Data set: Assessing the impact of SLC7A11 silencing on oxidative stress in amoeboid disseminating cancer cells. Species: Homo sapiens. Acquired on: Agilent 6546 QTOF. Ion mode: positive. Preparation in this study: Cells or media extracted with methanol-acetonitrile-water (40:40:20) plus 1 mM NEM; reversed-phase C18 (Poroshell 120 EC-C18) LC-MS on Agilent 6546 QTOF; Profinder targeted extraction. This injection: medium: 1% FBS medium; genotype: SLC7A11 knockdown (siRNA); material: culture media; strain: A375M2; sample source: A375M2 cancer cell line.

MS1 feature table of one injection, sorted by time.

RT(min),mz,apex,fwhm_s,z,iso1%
3.59,291.067,1.4e4,9,-,-
3.59,224.061,1.3e4,4,-,-
3.59,246.045,1.2e4,8,-,-
3.59,133.053,1.2e4,10,-,-
3.59,281.123,1.1e4,8,1,30
3.59,294.067,1.1e4,7,-,-
3.59,155.080,1.1e4,9,-,-
3.59,199.106,1.0e4,6,-,-
3.59,118.016,9.0e3,8,-,-
3.59,199.070,8.2e3,10,-,-
3.59,150.078,8.2e3,4,-,-
3.59,181.059,7.3e3,9,-,-
3.59,489.118,6.1e3,5,-,-
3.59,109.052,5.7e3,8,-,-
3.61,1546.896,1.1e4,7,2,107
3.61,318.078,8.5e3,6,-,-
3.61,260.079,6.9e3,8,-,-
3.61,600.151,6.7e3,8,-,-
3.62,204.122,2.0e4,7,1,11
3.62,1546.397,1.2e4,6,1,74
3.62,235.117,7.3e3,8,-,-
3.62,1443.370,5.6e3,4,1,100
3.64,311.093,3.7e4,9,1,17
3.64,238.023,2.3e4,8,-,-
3.64,1237.819,2.1e4,7,1,53
3.64,134.048,1.9e4,8,-,-
3.64,559.140,1.2e4,9,1,30
3.64,1236.326,8.0e3,4,2,78
3.64,140.015,6.8e3,9,-,-
3.64,1443.705,6.2e3,6,-,-
3.64,292.051,6.1e3,8,-,-
3.64,363.075,6.0e3,7,-,-
3.66,541.128,2.1e4,9,1,30
3.66,781.215,1.4e4,7,1,36
3.66,1248.308,1.3e4,7,2,111
3.66,309.077,1.1e4,8,-,-
3.66,616.159,1.1e4,9,1,49
3.66,1236.315,1.0e4,7,-,-
3.66,233.058,9.6e3,8,-,-
3.67,255.132,1.8e4,7,1,12
3.67,195.112,1.5e4,10,1,20
3.67,314.205,1.3e4,7,1,19
3.67,1275.265,1.2e4,4,1,40
3.67,181.096,8.0e3,9,-,-
3.67,1259.800,7.3e3,5,-,-
3.67,1270.792,6.6e3,4,2,90
3.67,1259.814,5.9e3,6,-,-
3.69,229.153,2.9e4,6,1,12
3.69,640.144,2.6e4,6,-,-
3.69,1281.280,1.9e4,4,1,61
3.69,204.133,1.7e4,6,-,-
3.69,267.143,1.4e4,6,1,14
3.69,226.154,1.4e4,9,1,19
3.69,1303.261,7.9e3,4,-,-
3.69,623.134,6.8e3,10,-,-
3.69,1297.248,5.9e3,4,-,-
3.69,245.148,5.8e3,13,-,-
3.69,126.054,5.6e3,16,-,-
3.69,803.195,5.4e3,6,-,-
3.71,679.092,2.9e4,6,1,14
3.71,701.075,1.4e4,7,1,26
3.71,158.128,7.7e3,7,-,-
3.71,662.123,5.8e3,5,-,-
3.72,707.089,1.7e4,13,1,23
3.72,105.000,1.5e4,8,-,-
3.72,262.127,1.4e4,11,-,-
3.72,898.113,6.3e3,7,1,41
3.74,192.031,3.2e4,9,1,9
3.74,124.075,2.0e4,11,1,10
3.74,128.015,7.3e3,8,-,-
3.74,920.094,6.3e3,7,1,38
3.74,410.040,6.0e3,7,-,-
3.76,470.982,8.9e3,7,1,20
3.76,442.984,8.2e3,6,-,-
3.76,132.986,6.6e3,13,-,-
3.76,273.950,5.4e3,7,-,-
3.77,118.085,3.5e4,13,1,9
3.77,158.018,2.0e4,7,-,-
3.77,192.005,1.4e4,8,-,-
3.77,492.964,1.1e4,7,-,-
3.77,347.056,7.3e3,6,-,-
3.77,727.949,6.8e3,5,-,-
3.77,464.966,6.1e3,5,-,-
3.77,449.000,5.9e3,6,-,-
3.79,369.037,1.0e4,6,-,-
3.79,315.935,6.8e3,7,-,-
3.79,269.079,6.3e3,7,-,-
3.81,397.037,8.2e3,5,-,-
3.81,391.020,7.4e3,6,-,-
3.81,239.104,6.8e3,17,-,-
3.81,530.082,5.6e3,5,-,-
3.82,169.057,1.1e4,10,-,-
3.82,175.118,1.1e4,15,-,-
3.82,191.039,1.1e4,11,-,-
3.82,729.071,7.0e3,13,-,-
3.82,723.055,5.9e3,19,1,41
3.84,156.032,3.4e4,20,1,6
3.84,257.133,2.0e4,9,1,28
3.84,279.115,1.7e4,15,1,31
3.84,390.189,1.1e4,9,1,22
3.84,212.973,1.1e4,11,-,-
3.84,261.086,8.5e3,11,-,-
3.84,205.067,8.2e3,19,-,-
3.84,359.067,7.4e3,11,-,-
3.84,142.016,6.9e3,18,-,-
3.84,339.988,6.2e3,17,-,-
3.84,492.111,5.6e3,11,-,-
3.86,383.113,3.1e4,7,1,17
3.86,176.038,2.6e4,24,1,12
3.86,434.152,2.2e4,10,1,20
3.86,219.025,2.2e4,13,1,11
3.86,270.024,2.1e4,23,1,11
3.86,418.175,1.3e4,14,1,38
3.86,387.102,1.1e4,11,-,-
3.86,216.053,9.4e3,18,-,-
3.86,365.103,9.2e3,19,1,18
3.86,320.129,7.7e3,10,-,-
3.86,136.047,7.7e3,15,-,-
3.86,301.109,6.1e3,13,-,-
3.86,238.034,6.0e3,15,-,-
3.87,431.066,3.5e4,16,1,13
3.87,140.067,1.6e4,12,-,-
3.87,412.170,9.0e3,15,1,22
3.87,353.051,8.9e3,13,-,-
3.87,570.126,7.2e3,16,1,26
3.87,190.991,6.0e3,9,-,-
3.89,242.915,5.7e3,19,-,-
3.91,333.008,1.1e4,21,-,-
3.91,415.089,6.2e3,20,-,-
3.94,160.061,6.3e3,24,-,-
3.96,144.047,2.7e4,23,-,-
3.96,409.084,8.7e3,19,1,22
3.96,113.028,6.8e3,17,-,-
3.97,292.006,1.2e4,23,-,-
3.97,567.040,9.6e3,18,1,24
3.99,104.106,3.0e4,28,1,9
4.04,427.980,8.9e3,18,-,-
4.06,126.127,6.7e3,19,-,-
4.11,158.962,1.3e4,20,-,-
4.12,922.003,6.8e3,20,1,27
4.17,146.026,3.6e4,5,-,-
4.17,316.122,3.0e4,4,-,-
4.17,257.977,2.6e4,4,-,-
4.17,128.985,2.2e4,3,-,-
4.17,192.031,1.4e4,4,-,-
4.17,235.995,1.3e4,3,-,-
4.17,100.990,1.2e4,6,-,-
4.17,214.013,1.2e4,4,-,-
4.17,105.000,8.2e3,10,-,-
4.17,158.018,7.3e3,3,-,-
4.17,218.938,6.1e3,16,-,-
4.19,685.108,3.3e4,4,1,26
4.19,236.997,2.8e4,6,-,-
4.19,362.194,2.6e4,5,-,-
4.19,366.084,1.5e4,4,-,-
4.19,167.092,1.4e4,4,-,-
4.19,262.127,1.4e4,5,-,-
4.19,199.106,1.1e4,5,-,-
4.19,701.074,9.8e3,3,-,-
4.19,110.975,9.8e3,5,-,-
4.19,258.979,9.0e3,3,-,-
4.19,314.083,8.7e3,7,-,-
4.19,707.090,8.3e3,3,-,-
4.19,344.102,8.3e3,4,-,-
4.19,512.102,7.5e3,4,-,-
4.21,226.154,3.7e4,5,1,15
4.21,195.112,3.3e4,4,1,18
4.21,150.055,3.2e4,8,1,10
4.21,204.122,3.0e4,5,-,-
4.21,215.015,2.5e4,9,-,-
4.21,569.181,1.9e4,4,-,-
4.21,679.188,1.7e4,6,1,25
4.21,181.096,1.5e4,5,-,-
4.21,559.138,1.4e4,5,-,-
4.21,1281.280,1.4e4,7,-,-
4.21,286.174,1.1e4,8,-,-
4.21,623.133,1.1e4,9,-,-
4.21,258.143,1.1e4,5,-,-
4.21,102.127,1.1e4,4,-,-
4.21,701.170,1.0e4,4,-,-
4.21,581.120,8.9e3,4,-,-
4.21,158.116,6.9e3,4,-,-
4.21,254.148,6.2e3,6,-,-
4.22,849.136,9.2e3,7,1,39
4.22,274.090,8.8e3,5,-,-
4.24,1248.309,2.1e4,5,2,78
4.24,1236.319,1.3e4,5,-,-
4.24,319.138,9.4e3,6,-,-
4.24,1546.396,9.1e3,5,2,95
4.24,1557.393,7.3e3,4,1,93
4.26,1237.819,2.3e4,5,1,55
4.26,1259.798,1.1e4,6,2,230
4.26,423.006,9.4e3,7,-,-
4.26,384.091,8.4e3,7,-,-
4.26,199.070,8.4e3,8,-,-
4.26,1256.289,6.4e3,5,1,94
4.26,278.569,5.7e3,7,-,-
4.26,600.151,5.7e3,8,-,-
4.26,1270.289,5.4e3,5,2,103
4.27,231.042,3.0e4,6,1,12
4.27,238.023,2.3e4,6,-,-
4.27,640.143,2.1e4,9,-,-
4.27,229.153,2.0e4,10,1,15
4.27,165.025,1.4e4,6,-,-
4.27,142.031,1.4e4,6,-,-
4.27,309.078,1.4e4,5,-,-
4.27,1275.266,1.4e4,6,1,37
4.27,246.045,1.3e4,6,-,-
4.27,248.061,1.2e4,6,-,-
4.27,616.159,1.1e4,7,1,51
4.27,233.058,1.1e4,5,-,-
4.27,133.053,1.1e4,6,-,-
4.27,294.066,8.2e3,6,-,-
4.27,140.016,7.6e3,5,-,-
4.27,1282.283,7.5e3,7,1,63
4.27,185.037,7.3e3,6,-,-
4.27,291.067,6.8e3,9,-,-
4.27,489.119,6.8e3,8,-,-
4.27,292.051,6.1e3,5,-,-
4.27,342.057,6.0e3,6,-,-
4.27,145.052,6.0e3,6,-,-
4.27,131.993,5.7e3,4,-,-
4.29,107.072,3.7e4,7,1,9
4.29,489.064,3.4e4,6,1,22
4.29,329.059,3.1e4,7,2,22
4.29,105.044,3.1e4,7,1,13
4.29,137.046,3.0e4,7,-,-
4.29,360.022,2.2e4,7,-,-
4.29,108.044,2.1e4,6,-,-
4.29,122.059,1.9e4,9,-,-
4.29,153.081,1.7e4,8,-,-
4.29,473.091,1.4e4,6,-,-
4.29,472.110,1.4e4,7,-,-
4.29,109.051,1.4e4,6,-,-
4.29,202.179,1.1e4,7,-,-
4.29,344.045,9.3e3,6,-,-
4.29,260.079,8.2e3,7,-,-
4.29,673.081,7.4e3,6,-,-
4.29,321.070,5.9e3,6,-,-
4.29,819.080,5.8e3,6,-,-
4.31,781.214,2.3e4,6,1,32
4.31,685.107,2.1e4,6,1,25
4.31,679.092,1.9e4,6,1,26
4.31,245.148,1.3e4,15,1,21
4.31,158.128,1.0e4,11,-,-
4.31,803.195,7.5e3,6,-,-
4.31,230.046,6.9e3,5,-,-
4.31,511.045,6.6e3,9,-,-
4.31,528.067,5.8e3,5,-,-
4.31,446.086,5.4e3,7,-,-
4.32,701.074,1.4e4,5,-,-
4.32,110.070,1.2e4,10,-,-
4.32,138.065,1.2e4,6,-,-
4.32,707.090,1.0e4,6,-,-
4.32,348.031,7.7e3,6,-,-
4.32,220.999,5.6e3,6,-,-
4.32,131.060,5.4e3,5,-,-
4.34,313.009,2.5e4,9,-,-
4.34,539.143,2.2e4,7,1,45
4.34,459.012,1.9e4,8,1,20
4.34,213.544,1.2e4,7,-,-
4.34,267.004,1.1e4,8,-,-
4.34,301.031,1.0e4,8,-,-
4.34,205.027,1.0e4,8,-,-
4.34,430.072,9.2e3,7,-,-
4.34,135.026,7.0e3,12,-,-
4.34,121.028,6.3e3,6,-,-
4.34,382.003,5.6e3,10,-,-
4.34,251.068,5.5e3,5,-,-
4.36,281.060,2.9e4,8,1,26
4.36,235.055,2.6e4,8,1,26
4.36,327.065,1.9e4,10,1,32
4.36,442.051,1.7e4,8,1,30
4.36,289.049,1.2e4,7,2,33
4.36,253.065,1.1e4,7,1,26
4.36,473.000,9.0e3,8,-,-
4.36,281.072,7.2e3,8,-,-
4.36,303.054,5.4e3,6,-,-
4.37,189.049,3.2e4,8,1,20
4.37,158.091,1.6e4,24,-,-
4.37,343.959,1.3e4,9,-,-
4.37,480.994,9.0e3,7,-,-
4.37,722.111,6.5e3,6,1,40
4.37,304.184,5.8e3,8,-,-
4.37,494.982,5.6e3,8,-,-
4.39,621.067,3.6e4,6,1,22
4.39,432.084,2.6e4,6,1,37
4.39,540.072,2.0e4,6,-,-
4.39,464.027,1.9e4,8,1,23
4.39,124.024,1.7e4,10,-,-
4.39,605.089,1.4e4,7,1,41
4.39,395.052,1.3e4,7,1,35
4.39,599.084,1.3e4,6,1,27
4.39,772.090,1.3e4,7,1,37
4.39,343.043,1.1e4,10,-,-
4.39,454.066,1.0e4,7,1,44
4.39,106.013,9.8e3,10,-,-
4.39,175.118,9.5e3,33,-,-
4.39,155.973,9.3e3,9,-,-
4.39,593.069,7.9e3,6,-,-
4.39,577.094,7.8e3,6,-,-
4.39,778.106,7.4e3,6,1,37
4.39,341.011,7.3e3,6,-,-
4.39,334.989,6.9e3,8,-,-
4.39,923.113,5.8e3,6,1,52
4.39,173.091,5.6e3,9,-,-
4.41,368.074,3.3e4,7,1,21
4.41,223.067,2.2e4,8,-,-
4.41,497.116,1.8e4,6,1,23
4.41,627.083,1.6e4,6,1,27
4.41,241.153,1.5e4,54,-,-
4.41,214.001,1.3e4,8,-,-
4.41,303.042,1.3e4,8,1,30
4.41,341.002,8.1e3,8,-,-
4.41,593.064,7.7e3,8,-,-
4.41,317.036,7.4e3,6,-,-
4.41,535.062,7.2e3,7,-,-
4.41,374.079,6.6e3,8,-,-
4.41,486.013,6.5e3,6,-,-
4.41,615.049,6.5e3,6,-,-
4.41,766.071,6.1e3,7,-,-
4.41,492.029,5.7e3,6,-,-
4.41,519.087,5.6e3,5,-,-
4.41,525.102,5.4e3,5,-,-
4.41,365.940,5.4e3,11,-,-
4.42,390.056,2.8e4,6,1,18
4.42,541.079,1.8e4,5,1,21
4.42,396.072,1.2e4,6,-,-
4.42,152.018,1.1e4,7,-,-
4.42,198.023,9.6e3,9,-,-
4.42,188.002,9.1e3,9,-,-
4.42,692.104,8.4e3,5,-,-
4.42,352.096,7.8e3,8,-,-
4.42,547.096,7.6e3,5,-,-
4.42,170.028,6.8e3,7,-,-
4.42,100.038,6.7e3,7,-,-
4.42,433.010,6.3e3,5,-,-
4.44,239.032,2.1e4,9,1,12
4.44,258.027,1.1e4,7,-,-
4.44,280.009,1.1e4,7,-,-
4.44,454.993,1.1e4,6,-,-
4.44,303.969,9.1e3,8,-,-
4.44,227.032,6.3e3,8,-,-
4.44,606.015,6.1e3,4,-,-
4.44,248.053,5.7e3,9,-,-
4.44,461.010,5.6e3,5,-,-
4.46,415.983,7.8e3,8,-,-
4.46,461.093,5.5e3,7,-,-
4.47,333.009,9.3e3,36,-,-
4.47,439.111,6.9e3,7,-,-
4.47,353.024,6.5e3,9,-,-
4.51,174.110,5.9e3,20,-,-
4.52,323.149,8.8e3,16,1,19
4.54,344.128,1.7e4,19,-,-
4.56,197.127,1.8e4,28,-,-
4.56,104.106,1.8e4,39,-,-
4.57,237.133,1.8e4,29,-,-
4.57,258.143,1.1e4,29,-,-
4.59,256.175,1.1e4,27,-,-
4.61,283.138,2.5e4,31,-,-
4.61,142.085,5.4e3,16,-,-
4.62,452.103,1.0e4,16,-,-
4.62,474.085,5.9e3,18,-,-
4.62,158.995,5.4e3,16,-,-
4.64,242.120,8.9e3,31,-,-
4.66,122.070,3.0e4,39,-,-
4.67,144.047,1.0e4,36,-,-
4.71,394.916,8.1e3,28,-,-
4.72,152.946,9.7e3,29,-,-
4.76,193.972,6.5e3,22,-,-
4.81,400.933,9.8e3,22,-,-
4.82,126.127,1.1e4,35,-,-
4.82,246.933,9.1e3,31,-,-
4.87,203.051,2.0e4,51,-,-
4.91,170.973,6.5e3,34,-,-
4.94,162.049,8.3e3,7,-,-
4.96,264.959,1.0e4,34,-,-
4.96,370.955,9.8e3,25,-,-
4.96,167.091,9.0e3,8,-,-
4.96,482.968,6.7e3,19,-,-
4.97,490.121,3.3e4,4,1,13
4.97,362.194,2.9e4,5,-,-
4.97,148.991,2.8e4,21,1,6
4.97,440.139,1.9e4,5,-,-
4.97,591.162,1.7e4,5,-,-
4.97,376.972,1.2e4,24,1,18
4.97,512.103,1.1e4,5,-,-
4.97,130.049,1.0e4,6,-,-
4.97,291.066,6.7e3,4,-,-
4.97,181.059,6.1e3,4,-,-
4.97,568.179,5.7e3,3,-,-
4.99,242.977,2.5e4,22,1,8
4.99,158.116,8.2e3,4,-,-
4.99,133.014,8.0e3,24,-,-
4.99,112.050,7.4e3,8,-,-
5.01,219.016,3.3e4,12,-,-
5.01,143.081,1.0e4,28,-,-
5.01,262.127,5.5e3,4,-,-
5.02,135.002,3.2e4,18,-,-
5.02,290.959,1.2e4,9,-,-
